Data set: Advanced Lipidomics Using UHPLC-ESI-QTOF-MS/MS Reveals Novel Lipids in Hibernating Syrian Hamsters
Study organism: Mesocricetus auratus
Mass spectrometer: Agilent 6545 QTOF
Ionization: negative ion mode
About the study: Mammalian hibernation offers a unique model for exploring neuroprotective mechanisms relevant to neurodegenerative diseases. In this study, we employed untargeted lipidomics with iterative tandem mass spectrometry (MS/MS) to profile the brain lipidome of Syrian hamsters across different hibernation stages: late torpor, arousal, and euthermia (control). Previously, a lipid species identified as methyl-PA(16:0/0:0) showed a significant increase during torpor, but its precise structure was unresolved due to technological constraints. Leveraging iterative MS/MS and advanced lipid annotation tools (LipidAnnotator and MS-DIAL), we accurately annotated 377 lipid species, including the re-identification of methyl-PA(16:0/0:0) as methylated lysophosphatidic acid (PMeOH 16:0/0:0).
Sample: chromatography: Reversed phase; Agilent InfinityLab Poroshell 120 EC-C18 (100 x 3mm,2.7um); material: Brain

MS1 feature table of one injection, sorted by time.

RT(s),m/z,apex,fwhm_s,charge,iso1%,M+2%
678,305.022,1.4e3,79,-,-,-
678,972.553,1.2e3,9,1,36,-
678,684.523,1.0e3,5,1,46,-
678,996.552,9.1e2,5,-,-,-
678,997.012,8.2e2,58,-,-,-
679,158.975,2.5e3,10,-,-,-
679,1130.077,2.1e3,6,1,91,38
679,84.011,2.0e3,9,-,-,-
679,876.710,1.8e3,9,1,62,-
679,890.726,1.8e3,9,1,86,24
679,130.943,1.7e3,7,-,-,-
679,904.741,1.3e3,9,1,59,-
679,663.569,9.0e2,7,-,-,-
679,664.516,8.3e2,6,1,54,92
679,525.466,8.1e2,6,-,-,-
679,846.790,6.7e2,7,1,71,-
679,1054.555,6.5e2,7,1,55,-
679,1292.086,5.6e2,5,1,64,-
679,656.548,5.4e2,7,-,-,-
679,668.544,5.0e2,6,-,-,-
680,648.567,3.6e3,6,-,-,-
680,664.567,3.5e3,9,1,39,17
680,99.023,2.5e3,15,-,-,-
680,646.502,1.2e3,7,1,46,72
680,592.528,1.2e3,10,-,-,-
680,696.576,1.1e3,10,1,55,-
680,692.597,9.3e2,7,1,38,29
680,640.552,9.0e2,6,1,42,-
680,638.571,7.3e2,6,-,-,-
680,608.558,6.7e2,6,-,-,-
680,908.647,5.9e2,5,-,-,-
680,661.522,5.2e2,9,-,-,-
680,609.546,4.9e2,5,-,-,-
681,610.540,3.5e3,9,1,47,14
681,654.566,1.6e3,9,1,56,-
681,584.542,1.6e3,9,1,40,-
681,180.974,9.1e2,39,-,-,-
681,607.541,7.0e2,6,-,-,-
681,667.514,6.4e2,11,-,-,-
682,1063.652,1.3e3,7,1,64,-
682,593.531,7.5e2,7,-,-,-
682,638.536,6.5e2,6,-,-,-
683,802.640,5.8e2,6,1,80,-
684,1066.615,3.5e3,5,1,51,17
684,622.541,1.7e3,7,1,39,-
684,796.563,1.4e3,5,1,50,37
684,1148.618,1.4e3,6,1,61,-
684,861.485,6.8e2,6,1,51,-
684,924.591,5.8e2,5,-,-,-
684,960.569,5.6e2,5,-,-,-
685,843.656,2.4e3,6,1,50,14
685,878.565,7.8e2,6,1,67,46
685,757.498,7.1e2,5,-,-,-
685,729.562,5.7e2,4,-,-,-
685,596.528,5.5e2,5,-,-,-
685,925.661,5.3e2,10,1,79,-
686,857.654,3.1e3,6,-,-,-
686,938.653,2.5e3,5,-,-,-
686,667.598,1.9e3,7,1,41,-
686,910.623,1.3e3,4,1,43,-
687,885.641,3.1e3,5,1,63,24
687,964.670,2.2e3,5,1,45,-
687,823.582,1.5e3,10,1,64,29
687,936.638,1.1e3,6,-,-,-
687,905.654,7.9e2,9,-,-,-
687,253.216,6.6e2,37,-,-,-
687,836.617,6.2e2,6,-,-,-
688,872.617,1.3e3,4,-,-,-
688,914.602,1.1e3,4,1,36,-
688,978.645,1.1e3,9,1,54,-
688,839.637,9.8e2,12,-,-,-
688,886.576,8.3e2,5,1,57,49
688,854.647,7.7e2,5,-,-,-
688,887.500,7.3e2,10,-,-,-
688,1046.671,5.7e2,4,-,-,-
690,768.554,2.8e3,6,1,48,16
690,819.620,1.9e3,4,-,-,-
690,656.582,9.5e2,5,1,47,-
690,525.467,5.7e2,5,-,-,-
691,876.572,2.0e3,6,1,50,-
691,776.613,1.2e3,11,-,-,-
691,850.601,1.1e3,6,-,-,-
691,866.652,8.9e2,6,-,-,-
691,739.566,8.7e2,5,-,-,-
691,773.582,7.9e2,5,-,-,-
691,923.662,5.5e2,7,-,-,-
691,213.186,5.1e2,36,-,-,-
691,383.173,4.9e2,14,-,-,-
692,988.636,3.6e3,5,1,58,31
692,932.647,2.1e3,4,1,51,-
692,1634.228,1.5e3,5,1,92,43
692,783.515,9.5e2,10,1,39,-
692,950.606,7.2e2,9,-,-,-
692,1070.640,7.2e2,4,-,-,-
692,944.602,6.3e2,9,1,72,-
692,1026.604,6.0e2,10,-,-,-
692,958.576,5.3e2,4,-,-,-
693,1174.633,1.3e3,10,1,57,-
693,904.654,1.1e3,9,-,-,-
693,986.581,6.5e2,9,-,-,-
